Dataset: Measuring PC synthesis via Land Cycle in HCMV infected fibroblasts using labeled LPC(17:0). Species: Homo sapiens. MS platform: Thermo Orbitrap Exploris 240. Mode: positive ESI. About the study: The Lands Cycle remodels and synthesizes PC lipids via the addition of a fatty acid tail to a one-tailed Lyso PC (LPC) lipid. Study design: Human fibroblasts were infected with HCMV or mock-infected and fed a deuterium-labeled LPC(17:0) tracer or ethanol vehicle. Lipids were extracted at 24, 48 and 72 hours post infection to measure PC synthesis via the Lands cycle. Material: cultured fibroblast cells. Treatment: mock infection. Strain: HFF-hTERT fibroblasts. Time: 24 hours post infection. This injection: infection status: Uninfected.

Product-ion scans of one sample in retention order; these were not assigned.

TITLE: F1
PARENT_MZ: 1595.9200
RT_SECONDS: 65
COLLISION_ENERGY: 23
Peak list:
233.991[100.0] 234.271[81.5] 250.202[82.8] 330.661[88.0] 376.275[83.2] 481.760[92.3]
830.294[87.6] 913.750[98.2] 1100.738[85.4] 1567.057[94.3]
//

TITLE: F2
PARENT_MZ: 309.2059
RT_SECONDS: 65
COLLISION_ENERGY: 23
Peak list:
72.081[79.2] 90.976[92.9] 148.809[85.3] 173.063[75.1] 175.919[100.0] 293.897[83.9]
//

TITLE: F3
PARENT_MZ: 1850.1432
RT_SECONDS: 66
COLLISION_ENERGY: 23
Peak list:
165.124[70.8] 167.785[82.0] 210.596[89.3] 221.544[88.2] 307.348[99.4] 340.951[81.9]
354.900[80.6] 528.117[91.3] 1219.746[100.0]
//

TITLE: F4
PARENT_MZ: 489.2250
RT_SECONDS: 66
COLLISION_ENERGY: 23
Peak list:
83.080[37.2] 94.930[38.5] 142.825[45.8] 213.916[41.3] 228.960[100.0] 228.975[80.7]
378.086[43.3] 448.088[49.8] 456.357[36.3]
//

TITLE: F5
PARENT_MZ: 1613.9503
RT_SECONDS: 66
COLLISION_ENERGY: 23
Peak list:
158.352[83.7] 162.966[75.4] 165.296[89.8] 219.067[86.8] 222.138[83.4] 227.720[90.1]
229.664[100.0] 265.588[87.9] 500.254[81.9] 594.672[84.7]
//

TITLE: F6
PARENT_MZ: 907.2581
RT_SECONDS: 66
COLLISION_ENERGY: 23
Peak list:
108.066[70.6] 194.845[79.6] 208.824[90.6] 221.085[100.0] 290.182[78.4] 381.234[78.3]
429.089[91.8]
//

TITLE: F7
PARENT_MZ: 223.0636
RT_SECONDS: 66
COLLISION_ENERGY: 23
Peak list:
70.966[24.2] 134.935[18.0] 223.064[100.0]
//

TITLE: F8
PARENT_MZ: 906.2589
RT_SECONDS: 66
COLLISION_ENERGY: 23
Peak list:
202.089[62.8] 228.970[99.9] 355.071[100.0] 429.088[75.0] 822.942[46.2] 890.732[41.4]
//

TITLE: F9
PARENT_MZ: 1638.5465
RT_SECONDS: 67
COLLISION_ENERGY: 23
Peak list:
165.373[66.4] 202.089[100.0] 203.536[63.1] 800.109[66.9] 833.828[67.9]
//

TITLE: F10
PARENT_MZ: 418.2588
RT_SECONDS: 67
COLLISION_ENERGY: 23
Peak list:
50.998[45.7] 65.930[46.0] 84.051[49.6] 100.911[48.0] 180.067[48.2] 202.066[85.6]
202.089[100.0] 217.883[50.8] 309.766[42.3] 372.863[45.4]
//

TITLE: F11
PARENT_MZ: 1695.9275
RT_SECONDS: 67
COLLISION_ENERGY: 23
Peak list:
172.877[100.0] 174.129[76.7] 193.462[78.9] 281.278[73.6] 290.036[74.5] 290.149[73.7]
298.045[76.1] 454.478[75.1] 482.025[76.7] 488.765[77.4] 582.910[81.6] 683.585[84.7]
880.759[84.4] 882.587[86.3] 1221.039[96.9] 1303.766[89.6]
//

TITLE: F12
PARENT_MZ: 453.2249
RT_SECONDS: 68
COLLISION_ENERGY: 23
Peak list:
101.050[32.4] 146.976[40.6] 250.076[29.4] 292.189[34.4] 372.091[34.1] 453.224[100.0]
//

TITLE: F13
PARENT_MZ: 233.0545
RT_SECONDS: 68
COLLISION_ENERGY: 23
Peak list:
93.865[11.6] 108.072[14.8] 228.967[16.7] 233.054[100.0]
//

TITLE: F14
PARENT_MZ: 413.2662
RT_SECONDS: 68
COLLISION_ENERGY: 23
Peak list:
100.041[17.1] 184.134[13.1] 311.829[13.6] 387.953[15.7] 413.266[100.0]
//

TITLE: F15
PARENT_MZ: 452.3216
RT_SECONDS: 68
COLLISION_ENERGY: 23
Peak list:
59.034[79.0] 125.847[86.1] 127.981[78.1] 161.187[100.0] 400.861[82.7] 428.737[89.6]
//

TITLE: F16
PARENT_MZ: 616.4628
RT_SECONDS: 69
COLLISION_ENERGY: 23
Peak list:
87.781[50.3] 100.346[54.5] 103.444[51.0] 195.517[51.9] 195.553[52.7] 202.089[100.0]
204.661[47.9] 209.162[55.3] 212.311[54.3] 229.846[50.7] 278.443[52.4]
//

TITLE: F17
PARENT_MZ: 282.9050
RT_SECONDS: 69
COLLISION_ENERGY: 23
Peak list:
50.682[81.7] 51.823[86.5] 62.342[84.5] 71.147[96.0] 139.452[84.7] 223.607[100.0]
235.688[81.8]
//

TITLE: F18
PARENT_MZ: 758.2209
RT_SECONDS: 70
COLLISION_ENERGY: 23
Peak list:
149.045[10.3] 221.085[16.5] 239.095[21.2] 280.351[6.2] 281.051[41.1] 295.103[7.7]
299.062[100.0] 341.019[13.0] 355.070[29.1] 359.028[39.8] 369.123[6.3] 377.037[5.8]
384.215[5.2] 415.036[47.5] 429.089[64.8] 449.683[5.4] 466.698[6.1] 475.004[6.0]
486.806[5.4] 503.108[64.1] 667.098[5.5] 758.221[7.1]
//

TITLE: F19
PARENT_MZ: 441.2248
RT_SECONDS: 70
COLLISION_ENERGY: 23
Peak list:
93.030[2.9] 130.060[3.5] 141.818[4.2] 149.832[3.5] 164.150[3.3] 202.089[6.2]
441.224[100.0]
//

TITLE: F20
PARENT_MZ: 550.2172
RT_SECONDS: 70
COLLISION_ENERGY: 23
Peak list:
59.015[84.8] 66.010[98.0] 143.956[79.1] 144.813[87.1] 160.023[85.1] 165.901[95.4]
209.003[100.0] 395.404[99.8]
//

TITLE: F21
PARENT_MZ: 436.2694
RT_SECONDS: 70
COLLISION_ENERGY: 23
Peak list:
61.008[92.0] 68.882[100.0] 117.157[96.4] 124.167[89.6] 139.847[83.9] 287.216[92.1]
422.306[90.3]
//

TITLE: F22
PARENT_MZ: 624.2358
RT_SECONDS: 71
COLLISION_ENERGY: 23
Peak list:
92.943[90.3] 158.995[97.5] 239.095[88.5] 261.107[85.0] 345.910[88.9] 374.807[100.0]
443.732[95.6]
//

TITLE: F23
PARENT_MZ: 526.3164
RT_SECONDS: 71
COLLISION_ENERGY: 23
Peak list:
61.078[75.7] 84.032[81.1] 132.175[74.3] 267.727[91.1] 336.778[85.7] 491.514[88.2]
496.145[100.0]
//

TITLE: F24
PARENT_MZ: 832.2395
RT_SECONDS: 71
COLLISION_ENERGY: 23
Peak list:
88.954[7.4] 103.880[8.2] 146.894[7.2] 202.089[13.1] 221.085[13.5] 221.794[8.4]
239.094[12.9] 281.051[21.5] 299.062[33.2] 343.695[8.6] 355.070[100.0] 429.089[20.4]
503.109[12.4] 748.525[9.4] 780.461[8.2]
//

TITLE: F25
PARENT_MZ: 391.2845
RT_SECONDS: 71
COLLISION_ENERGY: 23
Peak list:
50.359[100.0] 65.194[76.7] 72.611[75.7] 79.421[80.0] 80.698[82.7] 86.727[86.2]
88.364[85.8] 88.979[89.3] 118.961[80.3] 127.400[75.1] 144.389[76.7] 170.883[90.6]
230.540[80.5]
//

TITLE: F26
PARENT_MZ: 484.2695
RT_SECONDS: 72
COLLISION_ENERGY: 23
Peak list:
63.081[37.1] 70.042[30.2] 88.978[37.4] 95.989[34.8] 97.099[31.3] 119.867[38.6]
145.848[32.2] 154.072[29.9] 202.089[70.3] 274.878[34.1] 356.955[39.2] 421.015[43.7]
484.275[100.0]
//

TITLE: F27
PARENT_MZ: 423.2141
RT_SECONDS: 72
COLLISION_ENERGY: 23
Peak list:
53.915[4.6] 56.954[4.9] 145.823[4.5] 349.675[4.9] 356.015[5.2] 423.214[100.0]
//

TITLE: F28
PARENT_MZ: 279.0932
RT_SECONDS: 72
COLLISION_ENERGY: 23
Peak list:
165.137[4.8] 197.019[4.8] 228.968[8.3] 279.093[100.0]
//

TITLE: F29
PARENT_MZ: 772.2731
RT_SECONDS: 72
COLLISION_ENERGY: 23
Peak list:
80.948[56.1] 88.978[54.6] 157.132[59.2] 202.089[100.0] 311.815[50.9] 336.101[61.4]
392.892[61.4] 432.761[50.0] 688.415[53.7]
//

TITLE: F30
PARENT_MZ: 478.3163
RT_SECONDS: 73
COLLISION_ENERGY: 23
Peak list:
58.007[100.0] 96.932[81.2] 109.983[75.5] 119.086[85.0] 163.962[85.4] 212.786[87.3]
396.156[78.3] 437.841[85.7]
//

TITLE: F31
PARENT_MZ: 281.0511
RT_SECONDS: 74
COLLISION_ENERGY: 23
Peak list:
79.964[29.9] 81.906[24.8] 93.932[29.0] 281.051[100.0]
//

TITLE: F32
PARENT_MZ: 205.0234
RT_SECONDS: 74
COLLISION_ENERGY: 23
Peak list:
55.030[6.7] 80.059[7.2] 88.978[16.1] 99.954[7.1] 116.133[7.0] 156.087[6.6]
181.927[7.2] 205.023[100.0]
//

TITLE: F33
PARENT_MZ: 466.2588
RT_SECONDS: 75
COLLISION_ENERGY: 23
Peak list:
50.963[84.9] 75.872[100.0] 99.050[82.6] 265.828[83.2]
//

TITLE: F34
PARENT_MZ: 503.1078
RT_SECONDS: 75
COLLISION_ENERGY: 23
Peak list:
56.919[27.2] 66.100[28.3] 70.960[24.9] 86.898[29.1] 113.014[28.0] 149.045[48.6]
281.051[37.8] 299.062[100.0] 359.029[50.3] 415.036[69.1]
//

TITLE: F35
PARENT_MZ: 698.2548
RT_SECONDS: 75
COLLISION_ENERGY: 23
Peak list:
157.178[68.2] 164.920[73.2] 180.992[59.3] 202.089[100.0] 228.969[79.3] 290.021[56.6]
290.236[73.1] 563.064[64.9]
//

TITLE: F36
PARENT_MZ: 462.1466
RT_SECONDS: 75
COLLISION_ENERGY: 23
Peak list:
50.456[85.5] 61.146[81.4] 63.658[85.8] 68.185[91.9] 126.441[99.6] 200.977[90.5]
260.955[90.5] 381.846[100.0] 405.634[83.3]
//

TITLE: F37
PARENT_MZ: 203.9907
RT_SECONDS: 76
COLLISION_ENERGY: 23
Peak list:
75.108[18.5] 203.991[100.0]
//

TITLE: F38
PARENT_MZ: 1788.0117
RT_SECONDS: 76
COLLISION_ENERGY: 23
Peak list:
165.807[72.4] 188.985[75.0] 189.473[79.1] 198.833[100.0] 208.201[69.1] 238.223[64.0]
446.597[80.4] 489.441[65.5] 607.342[75.3] 1226.757[83.2] 1459.070[80.9]
//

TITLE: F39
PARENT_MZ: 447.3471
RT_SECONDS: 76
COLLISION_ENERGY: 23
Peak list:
100.049[56.9] 125.081[63.5] 133.047[62.0] 202.089[100.0] 293.061[57.1] 316.728[56.0]
429.146[92.0]
//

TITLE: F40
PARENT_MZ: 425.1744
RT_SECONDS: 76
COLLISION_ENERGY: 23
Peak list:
57.040[45.7] 83.979[47.3] 139.982[42.5] 202.089[79.9] 275.106[41.2] 425.176[100.0]
//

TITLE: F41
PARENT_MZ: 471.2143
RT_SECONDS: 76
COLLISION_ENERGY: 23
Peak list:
148.174[12.3] 188.100[14.4] 197.821[12.8] 384.736[13.1] 471.214[100.0]
//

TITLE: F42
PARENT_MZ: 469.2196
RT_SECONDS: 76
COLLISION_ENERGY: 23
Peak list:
57.915[20.4] 161.902[21.9] 220.929[21.5] 268.185[20.3] 469.220[100.0]
//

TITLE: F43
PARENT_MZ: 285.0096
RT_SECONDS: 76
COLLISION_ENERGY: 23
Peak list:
152.062[13.2] 161.141[15.0] 192.010[13.7] 193.125[14.0] 197.147[15.9] 202.078[100.0]
272.135[14.4]
//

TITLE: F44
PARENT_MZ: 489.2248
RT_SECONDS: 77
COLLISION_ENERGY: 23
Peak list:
120.892[5.4] 144.964[5.9] 202.078[33.6] 228.964[10.8] 400.985[7.9] 489.225[100.0]
//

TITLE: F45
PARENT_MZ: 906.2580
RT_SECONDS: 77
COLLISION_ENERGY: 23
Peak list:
103.862[12.1] 202.078[100.0] 228.957[16.6] 228.969[51.2] 355.069[17.9] 409.839[14.1]
416.971[15.2] 429.086[17.7] 430.090[19.7] 900.467[14.2]
//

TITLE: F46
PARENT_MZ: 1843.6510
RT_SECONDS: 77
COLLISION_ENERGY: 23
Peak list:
187.133[22.3] 202.078[100.0] 245.841[25.0] 343.032[27.8] 550.590[23.2] 1233.185[26.7]
1331.502[25.6]
//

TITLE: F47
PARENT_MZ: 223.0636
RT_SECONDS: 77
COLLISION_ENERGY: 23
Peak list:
75.907[16.8] 150.845[19.3] 159.201[17.6] 181.880[22.0] 196.948[18.2] 202.078[100.0]
204.158[17.1] 205.066[21.9] 223.064[96.3]
//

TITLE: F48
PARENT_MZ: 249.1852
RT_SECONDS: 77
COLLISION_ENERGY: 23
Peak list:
164.854[19.3] 197.156[20.0] 202.078[100.0] 203.084[19.3] 216.871[16.9] 249.185[83.6]
//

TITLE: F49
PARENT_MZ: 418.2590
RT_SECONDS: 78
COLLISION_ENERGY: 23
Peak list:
197.240[23.6] 202.078[100.0] 209.934[19.3] 228.960[48.5] 228.974[43.1] 369.987[21.4]
//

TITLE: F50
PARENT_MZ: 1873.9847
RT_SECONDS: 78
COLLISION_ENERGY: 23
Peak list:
202.078[100.0] 209.350[21.6] 221.153[18.8] 235.432[19.6] 243.519[17.9] 251.414[23.9]
298.222[19.2] 695.730[18.8] 735.377[19.7] 1122.831[22.8] 1531.990[19.5] 1748.760[22.9]
//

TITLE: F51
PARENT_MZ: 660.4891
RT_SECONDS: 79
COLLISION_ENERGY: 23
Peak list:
79.896[18.0] 89.101[18.2] 100.045[16.6] 140.115[17.0] 143.903[20.2] 172.002[20.4]
177.865[18.4] 202.078[100.0] 529.711[18.7]
//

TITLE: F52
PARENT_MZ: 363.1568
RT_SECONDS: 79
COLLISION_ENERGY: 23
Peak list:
78.037[15.1] 161.938[20.4] 191.000[14.6] 202.077[70.8] 363.156[100.0]
//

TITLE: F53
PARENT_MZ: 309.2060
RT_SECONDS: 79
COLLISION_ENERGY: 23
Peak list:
52.047[14.0] 88.978[16.1] 103.858[14.1] 104.085[12.4] 138.018[14.9] 161.898[13.5]
202.078[100.0] 288.321[13.6]
//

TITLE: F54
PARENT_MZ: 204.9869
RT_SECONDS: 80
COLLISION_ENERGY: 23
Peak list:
88.978[27.7] 95.951[12.9] 204.987[100.0]
//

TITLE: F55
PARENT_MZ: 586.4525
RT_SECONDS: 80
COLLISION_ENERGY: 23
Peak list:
109.004[73.7] 228.968[100.0] 244.951[83.5] 278.028[98.8] 430.702[99.9] 527.016[95.2]
//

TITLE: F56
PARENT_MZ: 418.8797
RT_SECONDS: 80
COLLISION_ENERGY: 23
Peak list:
53.072[75.0] 54.677[100.0] 61.164[79.9] 62.363[83.1] 66.758[84.1] 72.683[78.1]
73.503[77.3] 90.328[83.2] 113.159[81.7] 143.853[79.7] 166.482[80.9] 197.903[97.7]
284.546[82.7]
//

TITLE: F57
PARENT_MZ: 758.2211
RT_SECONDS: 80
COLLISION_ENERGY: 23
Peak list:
149.045[12.1] 156.144[4.3] 167.056[10.7] 194.990[4.5] 221.085[18.5] 225.043[11.9]
239.096[17.5] 254.023[4.4] 281.051[30.9] 295.103[8.1] 299.062[100.0] 341.017[13.9]
345.997[4.9] 355.070[33.0] 359.028[35.9] 415.036[34.2] 429.088[68.8] 503.107[60.4]
569.098[4.8]
//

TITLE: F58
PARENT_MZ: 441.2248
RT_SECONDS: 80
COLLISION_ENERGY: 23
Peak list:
51.033[3.2] 103.013[4.1] 139.961[4.1] 202.089[6.8] 356.722[3.9] 441.224[100.0]
//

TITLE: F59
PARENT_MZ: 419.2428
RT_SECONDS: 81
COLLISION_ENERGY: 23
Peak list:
79.038[94.6] 82.007[91.5] 177.149[100.0] 328.326[91.2] 350.927[94.1] 375.666[93.8]
409.473[99.2]
//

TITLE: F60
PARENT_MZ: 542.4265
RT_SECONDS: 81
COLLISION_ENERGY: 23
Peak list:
85.088[79.3] 102.081[84.9] 112.930[80.8] 334.722[98.7] 344.893[82.7] 464.713[100.0]
//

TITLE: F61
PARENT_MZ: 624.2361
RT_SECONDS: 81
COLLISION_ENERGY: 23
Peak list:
85.925[45.1] 86.902[47.9] 102.940[48.1] 112.879[54.5] 122.945[50.1] 154.134[52.8]
163.188[44.1] 202.066[92.5] 202.089[100.0] 287.088[46.2] 330.653[56.4] 436.115[54.2]
443.086[53.2] 601.322[57.8]
//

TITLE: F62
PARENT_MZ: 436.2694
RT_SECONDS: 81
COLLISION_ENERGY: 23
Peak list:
55.943[88.0] 69.016[86.4] 181.097[100.0] 336.106[80.7]
//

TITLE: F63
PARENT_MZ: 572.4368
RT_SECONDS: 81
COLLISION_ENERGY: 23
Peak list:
63.500[87.5] 96.336[84.6] 98.588[88.8] 105.438[96.4] 120.223[100.0] 131.517[82.7]
168.881[89.0] 230.650[89.1]
//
